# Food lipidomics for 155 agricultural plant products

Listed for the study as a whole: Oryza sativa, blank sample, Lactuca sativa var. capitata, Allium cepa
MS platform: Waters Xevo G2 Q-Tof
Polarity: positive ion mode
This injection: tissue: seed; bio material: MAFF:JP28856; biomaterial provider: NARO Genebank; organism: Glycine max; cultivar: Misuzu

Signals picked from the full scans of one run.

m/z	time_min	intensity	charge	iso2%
167.104	0.83	9.7e2	-	-
215.126	0.83	7.0e2	-	-
199.096	0.83	6.0e2	-	-
251.164	0.83	5.7e2	-	-
251.187	0.83	9.6e2	-	-
121.098	0.83	6.8e2	-	-
271.188	0.83	6.7e2	-	-
285.166	0.84	6.7e2	-	-
276.147	0.84	6.6e2	-	-
103.957	0.84	5.6e2	-	-
288.177	0.84	1.0e3	-	-
223.136	0.84	7.5e2	-	-
155.071	0.84	6.3e2	-	-
288.183	0.85	8.1e2	-	-
193.124	0.85	7.2e2	-	-
101.060	0.85	5.6e2	-	-
185.118	0.85	1.5e3	-	-
197.118	0.85	1.2e3	-	-
244.156	0.85	9.4e2	-	-
391.289	0.85	8.1e2	-	-
218.137	0.85	6.0e2	-	-
225.110	0.86	9.6e2	-	-
253.143	0.86	1.3e3	-	-
209.119	0.86	1.2e3	-	-
237.152	0.86	7.2e2	-	-
217.178	0.86	6.9e2	-	-
257.138	0.86	6.3e2	-	-
139.051	0.86	1.2e3	-	-
246.172	0.86	9.3e2	-	-
190.952	0.86	6.9e2	-	-
181.121	0.86	6.4e2	-	-
302.160	0.87	7.5e2	-	-
245.141	0.87	7.3e2	-	-
243.156	0.87	5.7e2	-	-
147.933	0.87	2.1e3	-	-
205.086	0.87	1.5e3	-	-
185.119	0.87	9.0e2	-	-
199.097	0.87	6.1e2	-	-
304.181	0.87	6.1e2	-	-
195.108	0.87	5.7e2	-	-
311.296	0.87	5.6e2	-	-
215.124	0.88	8.6e2	-	-
261.151	0.88	5.9e2	-	-
195.126	0.88	1.2e3	-	-
237.176	0.88	7.5e2	-	-
245.138	0.88	7.3e2	-	-
289.170	0.88	7.2e2	-	-
215.128	0.89	9.8e2	-	-
209.116	0.89	9.3e2	-	-
199.131	0.89	6.2e2	-	-
167.108	0.89	1.1e3	-	-
171.151	0.89	8.8e2	-	-
243.198	0.89	7.2e2	-	-
255.125	0.89	6.9e2	-	-
227.092	0.89	6.5e2	-	-
234.133	0.89	6.1e2	-	-
299.257	0.89	5.8e2	-	-
225.185	0.89	6.5e2	-	-
170.129	0.90	1.7e3	-	-
269.138	0.90	1.4e3	-	-
201.117	0.90	9.4e2	-	-
155.072	0.90	5.6e2	-	-
239.127	0.91	9.3e2	-	-
262.164	0.91	7.5e2	-	-
125.057	0.91	6.9e2	-	-
272.156	0.91	5.7e2	-	-
211.095	0.91	1.2e3	-	-
260.148	0.91	1.2e3	-	-
271.151	0.91	8.5e2	-	-
251.174	0.91	8.1e2	-	-
274.163	0.92	1.1e3	-	-
121.102	0.92	7.5e2	-	-
153.092	0.92	1.0e3	-	-
197.121	0.92	9.5e2	-	-
190.960	0.93	1.2e3	-	-
288.184	0.93	7.7e2	-	-
199.180	0.93	7.1e2	-	-
295.190	0.93	6.8e2	-	-
165.091	0.93	6.2e2	-	-
269.177	0.93	6.0e2	-	-
255.160	0.93	1.3e3	-	-
141.092	0.93	9.8e2	-	-
187.098	0.93	9.2e2	-	-
199.134	0.93	6.1e2	-	-
203.124	0.93	5.6e2	-	-
135.118	0.94	9.1e2	-	-
169.121	0.94	7.8e2	-	-
151.097	0.94	5.6e2	-	-
185.112	0.94	1.1e3	-	-
271.158	0.95	1.5e3	-	-
141.089	0.95	6.5e2	-	-
209.151	0.95	6.0e2	-	-
195.136	0.95	1.4e3	-	-
197.117	0.95	9.0e2	-	-
115.078	0.95	7.6e2	-	-
101.060	0.95	7.3e2	-	-
211.171	0.95	6.9e2	-	-
290.155	0.95	6.1e2	-	-
205.089	0.96	1.4e3	-	-
225.151	0.96	8.1e2	-	-
272.149	0.96	7.4e2	-	-
183.139	0.96	5.6e2	-	-
234.140	0.96	6.5e2	-	-
209.119	0.96	1.1e3	-	-
246.171	0.96	9.1e2	-	-
207.139	0.96	8.5e2	-	-
229.189	0.96	8.3e2	-	-
245.138	0.96	7.9e2	-	-
197.153	0.96	6.5e2	-	-
213.153	0.97	1.3e3	-	-
251.182	0.97	1.0e3	-	-
185.080	0.97	9.2e2	-	-
184.104	0.97	6.0e2	-	-
251.161	0.98	7.4e2	-	-
391.286	0.98	7.1e2	-	-
134.121	0.98	5.6e2	-	-
190.957	0.99	1.0e3	-	-
215.121	0.99	7.5e2	-	-
237.144	0.99	6.4e2	-	-
223.169	0.99	5.9e2	-	-
229.145	0.99	1.4e3	-	-
288.179	0.99	1.1e3	-	-
255.157	0.99	1.1e3	-	-
271.153	0.99	9.5e2	-	-
302.191	0.99	7.2e2	-	-
187.101	0.99	6.3e2	-	-
119.090	1.00	1.1e3	-	-
181.086	1.00	6.7e2	-	-
188.959	1.00	1.5e3	-	-
225.116	1.00	1.2e3	-	-
237.151	1.00	9.2e2	-	-
330.257	1.00	5.9e2	-	-
199.133	1.00	5.8e2	-	-
260.149	1.00	1.8e3	-	-
269.246	1.00	1.5e3	-	-
229.106	1.00	7.2e2	-	-
187.129	1.00	7.2e2	-	-
151.149	1.00	6.1e2	-	-
215.126	1.00	5.7e2	-	-
239.130	1.01	9.4e2	-	-
241.142	1.01	8.9e2	-	-
246.169	1.01	8.8e2	-	-
127.078	1.01	6.4e2	-	-
195.099	1.01	5.8e2	-	-
391.282	1.01	7.4e2	-	-
130.159	1.01	5.6e2	-	-
149.024	1.02	2.1e3	-	-
227.196	1.02	9.6e2	-	-
155.069	1.02	6.0e2	-	-
188.953	1.02	8.1e2	-	-
267.141	1.02	7.4e2	-	-
190.954	1.03	1.2e3	-	-
269.250	1.03	9.1e2	-	-
225.147	1.03	5.6e2	-	-
255.160	1.03	1.2e3	-	-
311.291	1.03	7.5e2	-	-
318.194	1.03	7.1e2	-	-
270.253	1.03	6.9e2	-	-
157.087	1.03	1.4e3	-	-
139.049	1.03	1.2e3	-	-
288.176	1.03	9.8e2	-	-
171.104	1.04	1.2e3	-	-
213.148	1.04	9.7e2	-	-
195.125	1.04	7.8e2	-	-
137.097	1.04	7.7e2	-	-
243.156	1.04	5.6e2	-	-
185.118	1.04	1.4e3	-	-
255.196	1.04	9.9e2	-	-
237.146	1.04	7.6e2	-	-
197.153	1.04	6.8e2	-	-
181.126	1.04	5.6e2	-	-
205.085	1.05	1.4e3	-	-
253.144	1.05	1.3e3	-	-
269.247	1.05	1.3e3	-	-
311.179	1.05	7.8e2	-	-
183.134	1.05	7.5e2	-	-
227.200	1.05	7.1e2	-	-
269.141	1.05	1.2e3	-	-
241.145	1.05	9.4e2	-	-
113.060	1.05	8.3e2	-	-
167.101	1.05	8.3e2	-	-
109.102	1.05	5.6e2	-	-
294.207	1.06	1.3e3	-	-
188.962	1.06	9.8e2	-	-
193.122	1.06	7.5e2	-	-
297.243	1.06	6.7e2	-	-
165.086	1.06	5.8e2	-	-
146.981	1.06	1.4e3	-	-
167.106	1.06	1.3e3	-	-
262.167	1.06	8.2e2	-	-
251.186	1.06	6.5e2	-	-
285.173	1.06	6.3e2	-	-
253.180	1.07	9.8e2	-	-
141.091	1.07	8.7e2	-	-
246.170	1.07	8.5e2	-	-
171.101	1.07	8.2e2	-	-
179.107	1.07	7.5e2	-	-
195.101	1.07	7.4e2	-	-
151.097	1.07	5.9e2	-	-
277.176	1.07	1.1e3	-	-
302.197	1.07	7.2e2	-	-
237.152	1.07	6.7e2	-	-
255.190	1.07	5.8e2	-	-
182.193	1.08	7.3e2	-	-
269.177	1.08	6.6e2	-	-
223.133	1.08	1.1e3	-	-
139.049	1.08	8.9e2	-	-
221.119	1.08	7.2e2	-	-
199.098	1.08	6.2e2	-	-
255.152	1.09	1.1e3	-	-
157.086	1.09	1.0e3	-	-
285.166	1.09	9.7e2	-	-
165.091	1.09	8.3e2	-	-
269.134	1.09	7.7e2	-	-
193.126	1.09	5.8e2	-	-
188.953	1.10	1.2e3	-	-
129.102	1.10	1.0e3	-	-
201.113	1.10	9.7e2	-	-
170.093	1.10	7.0e2	-	-
304.181	1.10	6.1e2	-	-
119.093	1.10	7.1e2	-	-
215.128	1.10	6.9e2	-	-
255.196	1.10	9.9e2	-	-
245.138	1.10	8.7e2	-	-
171.098	1.10	8.3e2	-	-
267.148	1.10	7.2e2	-	-
257.210	1.10	6.9e2	-	-
255.113	1.10	6.0e2	-	-
183.141	1.10	5.7e2	-	-
318.190	1.11	8.0e2	-	-
239.204	1.11	7.5e2	-	-
225.189	1.11	5.9e2	-	-
302.194	1.11	7.8e2	-	-
213.112	1.12	1.4e3	1	-
225.114	1.12	1.2e3	-	-
269.138	1.12	1.1e3	-	-
271.150	1.12	1.1e3	-	-
246.165	1.12	1.0e3	-	-
209.113	1.12	8.7e2	-	-
239.158	1.12	7.7e2	-	-
280.157	1.12	6.3e2	-	-
274.165	1.13	9.8e2	-	-
215.164	1.13	5.6e2	-	-
227.201	1.13	1.1e3	-	-
225.111	1.13	9.6e2	-	-
251.129	1.13	7.1e2	-	-
346.218	1.13	5.6e2	-	-
262.162	1.13	1.2e3	-	-
187.097	1.13	8.4e2	-	-
288.181	1.14	1.2e3	-	-
223.137	1.14	1.1e3	-	-
213.147	1.14	8.4e2	-	-
139.110	1.14	6.5e2	-	-
199.097	1.14	6.1e2	-	-
199.136	1.14	7.0e2	-	-
147.934	1.15	1.3e3	-	-
217.108	1.15	5.8e2	-	-
170.130	1.15	1.5e3	-	-
171.152	1.15	7.6e2	-	-
311.293	1.15	7.3e2	-	-
267.120	1.15	6.7e2	-	-
169.123	1.15	5.9e2	-	-
244.156	1.16	1.8e3	-	-
197.154	1.16	9.0e2	-	-
193.126	1.16	7.4e2	-	-
285.170	1.16	7.0e2	-	-
255.234	1.16	6.1e2	-	-
149.935	1.16	1.3e3	-	-
171.101	1.16	1.1e3	-	-
102.094	1.16	7.4e2	-	-
255.122	1.16	7.2e2	-	-
199.165	1.16	6.2e2	-	-
251.180	1.17	1.3e3	-	-
157.085	1.17	1.2e3	-	-
195.120	1.17	1.1e3	-	-
185.116	1.17	8.6e2	-	-
285.127	1.17	7.9e2	-	-
391.286	1.17	7.9e2	-	-
195.134	1.17	1.3e3	-	-
251.129	1.17	7.8e2	-	-
228.128	1.17	7.0e2	-	-
181.122	1.17	6.9e2	-	-
156.075	1.17	6.1e2	-	-
171.148	1.17	1.2e3	-	-
141.090	1.17	1.1e3	-	-
139.053	1.17	9.0e2	-	-
253.144	1.17	7.5e2	-	-
199.173	1.17	6.4e2	-	-
121.101	1.18	5.9e2	-	-
255.196	1.18	9.6e2	-	-
272.153	1.18	6.5e2	-	-
185.082	1.19	1.2e3	-	-
271.190	1.19	6.9e2	-	-
253.176	1.19	6.0e2	-	-
213.113	1.19	1.2e3	-	-
295.195	1.19	7.5e2	-	-
193.116	1.19	7.2e2	-	-
227.196	1.19	6.9e2	-	-
269.139	1.19	6.3e2	-	-
269.248	1.20	1.5e3	-	-
267.127	1.20	9.3e2	-	-
230.143	1.20	5.8e2	-	-
255.161	1.20	1.3e3	-	-
209.117	1.20	1.0e3	-	-
151.097	1.20	7.4e2	-	-
211.096	1.20	8.5e2	-	-
137.094	1.20	7.9e2	-	-
239.164	1.20	6.0e2	-	-
115.076	1.21	1.0e3	-	-
311.296	1.21	9.8e2	-	-
129.102	1.21	8.6e2	-	-
262.161	1.21	7.5e2	-	-
215.129	1.21	5.8e2	-	-
283.151	1.21	5.6e2	-	-
201.111	1.21	1.0e3	-	-
253.141	1.21	1.0e3	-	-
267.156	1.21	9.2e2	-	-
179.106	1.21	8.0e2	-	-
286.163	1.21	5.9e2	-	-
185.154	1.21	5.9e2	-	-
262.165	1.22	9.8e2	-	-
195.101	1.22	8.6e2	-	-
257.132	1.22	8.3e2	-	-
271.152	1.22	6.5e2	-	-
113.061	1.22	6.0e2	-	-
277.219	1.22	1.4e3	-	-
199.128	1.22	6.1e2	-	-
293.183	1.22	5.7e2	-	-
211.166	1.22	5.6e2	-	-
195.138	1.23	1.0e3	-	-
257.203	1.23	6.5e2	-	-
199.167	1.23	5.6e2	-	-
278.216	1.23	6.5e2	-	-
228.196	1.23	1.9e3	-	-
139.049	1.23	8.4e2	-	-
185.079	1.23	7.8e2	-	-
255.126	1.23	7.1e2	-	-
253.106	1.23	6.8e2	-	-
225.148	1.23	6.4e2	-	-
271.158	1.24	1.1e3	-	-
137.099	1.24	6.0e2	-	-
121.103	1.24	5.7e2	-	-
255.164	1.24	1.1e3	-	-
295.225	1.24	8.2e2	-	-
137.096	1.24	7.9e2	-	-
193.121	1.24	6.3e2	-	-
304.173	1.24	6.0e2	-	-
225.183	1.24	5.6e2	-	-
237.147	1.25	8.5e2	-	-
281.245	1.25	6.8e2	-	-
297.242	1.25	6.5e2	-	-
318.187	1.25	6.4e2	-	-
123.081	1.25	1.7e3	-	-
185.114	1.25	1.2e3	-	-
251.182	1.25	9.7e2	-	-
197.117	1.26	1.1e3	-	-
223.134	1.26	9.0e2	-	-
255.227	1.26	8.5e2	-	-
269.181	1.26	7.7e2	-	-
230.139	1.26	7.0e2	-	-
139.052	1.26	6.2e2	-	-
280.157	1.26	1.1e3	-	-
213.149	1.26	8.6e2	-	-
199.173	1.26	7.7e2	-	-
255.194	1.26	7.7e2	-	-
256.153	1.26	7.4e2	-	-
271.154	1.26	6.7e2	-	-
156.111	1.26	5.7e2	-	-
288.176	1.26	9.3e2	-	-
272.149	1.26	7.7e2	-	-
200.202	1.26	7.1e2	-	-
271.192	1.26	5.9e2	-	-
139.115	1.27	5.9e2	-	-
283.153	1.27	5.7e2	-	-
171.149	1.27	1.4e3	-	-
243.123	1.27	9.1e2	-	-
318.181	1.27	6.8e2	-	-
277.177	1.27	6.1e2	-	-
239.130	1.28	1.5e3	-	-
201.114	1.28	9.7e2	-	-
203.124	1.28	7.5e2	-	-
129.097	1.28	5.9e2	-	-
245.138	1.28	8.4e2	-	-
244.153	1.28	8.0e2	-	-
199.131	1.28	7.3e2	-	-
257.138	1.28	6.9e2	-	-
127.076	1.28	6.5e2	-	-
155.106	1.29	1.2e3	-	-
141.090	1.29	1.0e3	-	-
260.188	1.29	6.0e2	-	-
251.163	1.29	7.7e2	-	-
193.123	1.29	7.5e2	-	-
277.216	1.29	7.4e2	-	-
391.280	1.29	6.1e2	-	-
518.322	1.30	1.5e3	-	-
316.283	1.30	9.8e2	-	-
318.192	1.30	8.3e2	-	-
197.153	1.30	7.8e2	-	-
269.175	1.30	7.1e2	-	-
211.109	1.30	9.8e2	-	-
